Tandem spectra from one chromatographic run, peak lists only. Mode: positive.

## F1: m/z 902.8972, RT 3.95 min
m/z: 767.2868 768.2886 807.3184 885.3650 886.3679
rel_int: 9 5 7 100 81

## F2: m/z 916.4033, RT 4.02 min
m/z: 767.2870 885.3643 902.3876 907.3522 908.3547 916.4055
rel_int: 6 100 11 7 6 24

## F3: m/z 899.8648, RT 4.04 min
m/z: 714.5012 885.3577 891.3193 891.3708 892.3462 892.3856 899.8625
rel_int: 7 4 5 80 13 36 100

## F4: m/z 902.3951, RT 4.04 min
m/z: 649.2082 689.2393 767.2853 807.3167 885.3641 886.6131 887.0852 887.3331 887.7619 902.3912
rel_int: 6 7 16 13 100 5 7 4 16 14

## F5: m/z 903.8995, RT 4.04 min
m/z: 768.2915 808.3228 885.3666 886.3687 887.3719 888.3750 903.8975
rel_int: 9 7 15 100 41 10 5

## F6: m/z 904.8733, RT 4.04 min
m/z: 769.2976 809.3238 885.3661 886.3711 887.3730 888.3759 904.8698
rel_int: 7 6 30 10 100 19 11

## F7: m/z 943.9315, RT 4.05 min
m/z: 59.0627 689.2388 767.2809 768.2979 885.3588 886.3696 887.3586 902.3831 903.3998 904.3383 904.8341 904.8664 905.3423 905.8433 943.9234
rel_int: 10 4 9 6 100 57 7 7 8 9 6 4 54 6 13

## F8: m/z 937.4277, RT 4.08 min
m/z: 807.3174 885.3671 886.3603 902.3966 937.4345
rel_int: 4 100 4 20 9

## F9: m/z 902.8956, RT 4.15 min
m/z: 767.2866 768.2920 807.3168 885.3671 886.3702
rel_int: 10 4 8 100 81

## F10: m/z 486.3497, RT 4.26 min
m/z: 88.1125 100.1102 217.9611 363.9581 469.4139
rel_int: 100 6 9 5 8

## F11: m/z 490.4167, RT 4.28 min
m/z: 83.0865 100.1126 391.2810
rel_int: 9 100 6

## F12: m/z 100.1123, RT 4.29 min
m/z: 55.0578 83.0873 100.1144
rel_int: 100 77 89

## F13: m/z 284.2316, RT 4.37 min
m/z: 84.0833 88.1133 89.0610 114.9612 127.0869 133.0854 140.0451 161.0983 183.1133 197.1280 199.1789 201.1605 224.1420 225.1217 239.1479 242.1505 249.1872 266.1518 267.1439 267.1914 284.2298
rel_int: 5 100 6 7 5 10 4 4 5 8 16 6 8 10 43 12 6 4 33 13 65

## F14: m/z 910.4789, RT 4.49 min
m/z: 184.0741 503.1684 503.1887 695.5052 696.5100 697.4971 697.5367 717.4786 725.5101 725.5390 725.5784 815.4619 831.4336 850.5971 892.5337 893.4987 893.5452 902.4724 902.4976 902.5267 902.5514 910.4869
rel_int: 14 5 31 23 3 9 4 8 11 3 3 6 18 2 6 4 4 17 31 2 2 100

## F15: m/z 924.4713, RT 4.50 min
m/z: 509.2060 596.2247 647.5040 695.4891 695.5074 695.5186 837.4441 866.6002 906.5839 906.6192 907.5198 924.4734
rel_int: 4 3 14 1 1 1 23 3 3 1 3 100

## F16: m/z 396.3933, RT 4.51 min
m/z: 59.0629 88.1103 351.3532 379.2096 396.3935
rel_int: 100 6 8 4 100

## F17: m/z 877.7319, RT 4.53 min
m/z: 59.0692 184.0765 599.5101 600.4985
rel_int: 16 28 25 100

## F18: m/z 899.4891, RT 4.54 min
m/z: 184.0728 503.1857 695.5062 831.4123 831.4476 880.4907 880.5180 881.5181 899.4843
rel_int: 6 50 77 9 7 7 12 3 100

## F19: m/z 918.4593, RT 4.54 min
m/z: 223.9705 503.1861 733.4587 831.4211 918.4634
rel_int: 2 39 2 18 100

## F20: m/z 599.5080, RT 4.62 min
m/z: 59.0619 59.0701 88.1140 123.1141 208.1034 209.0745 209.1226 301.0975 313.2764 404.3445 411.3622 413.2528 413.2701 441.2924 452.2184 503.4459 503.4760 505.4604 505.4823 564.3104 597.5308 599.5067
rel_int: 13 7 8 1 5 6 13 2 3 11 1 11 3 11 5 2 4 4 6 3 4 100

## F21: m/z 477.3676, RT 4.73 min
m/z: 59.0628 442.3321 459.4034 477.3690
rel_int: 39 2 2 100

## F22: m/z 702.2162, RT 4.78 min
m/z: 184.0739 207.0274 223.0616 267.0017 281.0522 315.1039 341.0128 341.0300 355.0669 371.0984 371.1228 429.0767 429.0945 445.0974 445.1190 504.4553 667.1630 667.1922 702.2161
rel_int: 13 2 19 20 28 2 26 9 52 46 6 15 22 6 28 9 3 7 100

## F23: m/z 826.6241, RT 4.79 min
m/z: 149.0221 167.0327 184.0723 275.1633 279.1510 279.1627 293.1747 391.2844 419.3155 436.3418 503.4522 549.4933 641.5091 641.5249 667.5059 685.4900 697.4966 739.4741 808.5156 808.5532 826.6151
rel_int: 35 9 11 8 8 5 5 100 90 43 7 7 7 4 8 12 7 4 8 10 33

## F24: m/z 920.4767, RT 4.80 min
m/z: 503.1881 505.2019 833.4393 920.4736
rel_int: 5 61 24 100

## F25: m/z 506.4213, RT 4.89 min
m/z: 88.1131 123.1167 366.3344 367.3403 432.3801 433.3862 506.4203
rel_int: 100 7 5 10 9 45 85

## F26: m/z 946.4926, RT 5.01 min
m/z: 503.1815 531.2169 859.4539 901.3436 946.4915
rel_int: 2 41 15 2 100

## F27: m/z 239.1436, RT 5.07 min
m/z: 59.0520 77.0396 84.0454 84.0830 85.0411 105.0351 110.0259 113.0450 123.0848 127.0510 127.0859 152.0709 154.0856 155.0457 163.0759 170.0808 180.0845 197.0922 197.1359 221.1657 222.1244 239.1405
rel_int: 6 7 3 8 4 14 8 6 3 12 5 8 5 12 28 11 3 21 3 5 4 100

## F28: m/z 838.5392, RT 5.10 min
m/z: 649.5135 653.5418 695.4999 821.5137 838.5370
rel_int: 14 6 100 18 82

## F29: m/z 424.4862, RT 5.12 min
m/z: 59.0617 88.1132 89.0598 102.1292 133.0835 228.2730 239.1494 242.2816 256.3031 323.2202 325.2894 325.3272 337.2013 407.2972 407.3345 407.3508 424.4852
rel_int: 1 1 1 1 3 1 10 1 1 1 3 1 1 1 2 1 100

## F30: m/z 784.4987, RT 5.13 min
m/z: 313.2730 599.5028 643.4717 726.5066 784.5057
rel_int: 8 100 30 5 95

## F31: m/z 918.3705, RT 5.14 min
m/z: 901.3405 918.3710
rel_int: 100 13

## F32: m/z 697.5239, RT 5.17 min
m/z: 514.4596 638.4487 697.5202
rel_int: 16 28 100

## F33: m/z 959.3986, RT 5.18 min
m/z: 59.0636 517.4693 627.1702 631.2117 691.4465 723.5501 815.4764 874.5038 874.5356 876.5578 896.4357 899.4683 899.5402 901.3794 942.5017 959.4031
rel_int: 3 3 4 3 2 1 2 2 13 2 1 2 2 9 2 100

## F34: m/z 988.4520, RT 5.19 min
m/z: 88.1113 88.1227 458.2702 517.4592 596.2106 901.3821 901.4324 928.4468 928.4895 928.5278 930.5697 957.4598 988.4550
rel_int: 4 2 1 2 1 5 2 1 8 6 2 1 100

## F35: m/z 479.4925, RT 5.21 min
m/z: 88.1134 89.1162 479.4941
rel_int: 100 24 32

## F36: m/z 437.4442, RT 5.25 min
m/z: 88.1133 113.1318 149.0219 150.0272 167.0327 168.0484 256.9707 279.1591 280.1688 350.3445 391.2899 392.2904 420.3351
rel_int: 31 4 64 32 19 4 10 14 7 13 5 100 8

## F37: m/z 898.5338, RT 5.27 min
m/z: 184.0766 483.2256 626.5013 670.4937 693.4620 699.5479 715.4696 723.5419 811.4430 811.4866 811.5207 839.4626 863.5303 898.5348
rel_int: 1 1 1 1 1 1 15 1 1 1 2 11 1 100

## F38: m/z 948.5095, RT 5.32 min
m/z: 533.2319 861.4693 948.5078
rel_int: 56 22 100

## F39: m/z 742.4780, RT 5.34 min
m/z: 88.1134 167.0373 184.0730 350.3361 351.3395 352.3558 361.2738 382.2177 456.2489 599.4807 599.5070 601.4598 601.5064 627.5247 627.5566 683.4307 725.4802 725.5122 725.5436 742.4777
rel_int: 6 2 2 3 5 52 15 29 2 3 16 15 4 9 4 6 3 9 3 100

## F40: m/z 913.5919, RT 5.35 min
m/z: 726.5516 727.5538 728.5580 855.5623
rel_int: 23 23 100 8

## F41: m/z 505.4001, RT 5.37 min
m/z: 59.0628 115.0839 123.1179 366.3691 418.2585 425.3502 432.3904 505.4014
rel_int: 38 8 7 7 2 4 44 100

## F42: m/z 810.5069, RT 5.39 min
m/z: 385.2724 625.5188 669.4856 810.5054
rel_int: 8 16 100 82

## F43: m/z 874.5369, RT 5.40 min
m/z: 614.5209 691.4650 815.4599 874.5322
rel_int: 4 20 14 100

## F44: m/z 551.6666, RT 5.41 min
m/z: 59.0616 88.1151 161.0914 464.2862 469.3447 515.4293 533.4172 551.6586
rel_int: 30 14 9 15 70 4 16 100

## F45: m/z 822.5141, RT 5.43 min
m/z: 184.0731 637.5126 681.4888 681.5114
rel_int: 8 100 21 7

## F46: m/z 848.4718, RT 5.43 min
m/z: 184.0720 341.1724 477.1707 649.5218 663.5239 663.5503 693.4738 707.4211 761.4410 761.5730 789.4760 790.5498 848.4677
rel_int: 9 5 6 4 4 3 3 2 59 3 3 3 100

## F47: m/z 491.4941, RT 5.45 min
m/z: 83.0854 84.0841 100.1132 101.1155 123.1179 335.3252 352.3669 392.2766 418.4033 474.4724 491.4902
rel_int: 2 1 24 9 4 2 1 2 10 4 100

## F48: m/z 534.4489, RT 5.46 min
m/z: 88.1132 123.1154 461.4219 517.2160 534.4516
rel_int: 100 4 20 4 99

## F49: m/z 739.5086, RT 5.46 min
m/z: 86.0947 184.0702 413.2487 556.4790 556.5159 597.4662 598.4756 598.5120 624.4822 624.5057 624.5286 680.4272 680.4591 680.4959 680.5346 739.5122
rel_int: 1 2 1 2 13 1 17 3 3 4 3 10 3 7 3 100

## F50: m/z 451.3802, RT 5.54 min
m/z: 59.0621 60.0823 88.1128 165.0894 177.0875 184.0687 261.1980 307.2267 351.2087 351.2272 352.3611 373.3027 391.3211 391.3375
rel_int: 25 8 10 9 7 13 9 5 5 5 100 15 10 5

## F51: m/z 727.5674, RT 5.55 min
m/z: 184.0732 544.4567 668.4126 668.4338 727.5701
rel_int: 27 2 1 11 100

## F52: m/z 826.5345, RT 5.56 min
m/z: 184.0724 184.0802 341.3076 391.2733 436.3417 625.4970 640.5367 641.5448 643.4700 685.5095 767.4593 791.5262 808.5770 826.5291
rel_int: 4 2 1 1 1 1 1 4 17 4 14 1 7 100

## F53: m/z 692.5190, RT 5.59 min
m/z: 184.0738 549.4835 577.5139 692.5226
rel_int: 13 100 7 57

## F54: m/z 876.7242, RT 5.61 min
m/z: 184.0721 367.1945 503.1859 504.1737 546.2300 550.3299 599.5065 690.8775 691.6456 693.4823 695.4805 695.5101 696.4846 712.4019 729.2966 787.4543 817.4777 831.4327 854.5671 856.5770 874.4669 874.4974
rel_int: 45 15 100 7 11 19 8 10 6 16 13 28 9 6 8 6 18 6 7 9 22 17

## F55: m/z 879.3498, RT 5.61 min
m/z: 125.0002 184.0731 185.0756 876.7654
rel_int: 8 100 23 15

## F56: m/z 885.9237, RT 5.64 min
m/z: 184.0726 568.3268 633.2228 673.2419 699.5222 700.5286 701.5568 702.5012 702.5237 754.5267 826.5042 869.3236 869.3704 878.5620
rel_int: 5 5 5 8 7 87 12 16 7 7 9 10 100 56

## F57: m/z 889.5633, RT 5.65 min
m/z: 184.0717 627.5276 628.5361 629.5366 704.5655 717.4844 831.5712 841.4758 872.3701 878.5677 879.5637 880.5655 881.5706 882.5809 889.5623
rel_int: 12 6 8 26 22 14 4 14 6 100 7 11 12 8 53

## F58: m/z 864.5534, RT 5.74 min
m/z: 651.5320 652.5377 679.5558 695.5017 723.5234 806.5620 846.6204 847.5593 864.5533
rel_int: 14 2 5 50 3 8 5 5 100

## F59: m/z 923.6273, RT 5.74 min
m/z: 533.5023 651.5331 695.5010 836.5233 923.6301
rel_int: 5 15 71 100 62

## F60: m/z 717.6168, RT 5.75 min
m/z: 184.0734 699.5720
rel_int: 100 24

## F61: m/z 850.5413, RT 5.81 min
m/z: 184.0731 343.1923 651.5328 695.5013 763.4558 792.5546 850.5504
rel_int: 4 1 31 33 11 5 100

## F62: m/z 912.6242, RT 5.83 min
m/z: 184.0730 727.5605 854.5637
rel_int: 10 96 100

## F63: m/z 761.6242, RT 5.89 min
m/z: 184.0729 703.5718
rel_int: 40 100

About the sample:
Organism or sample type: Mus musculus
Genotype: db/db
Enos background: +/+
Health: diabetic
Material: retina
Project: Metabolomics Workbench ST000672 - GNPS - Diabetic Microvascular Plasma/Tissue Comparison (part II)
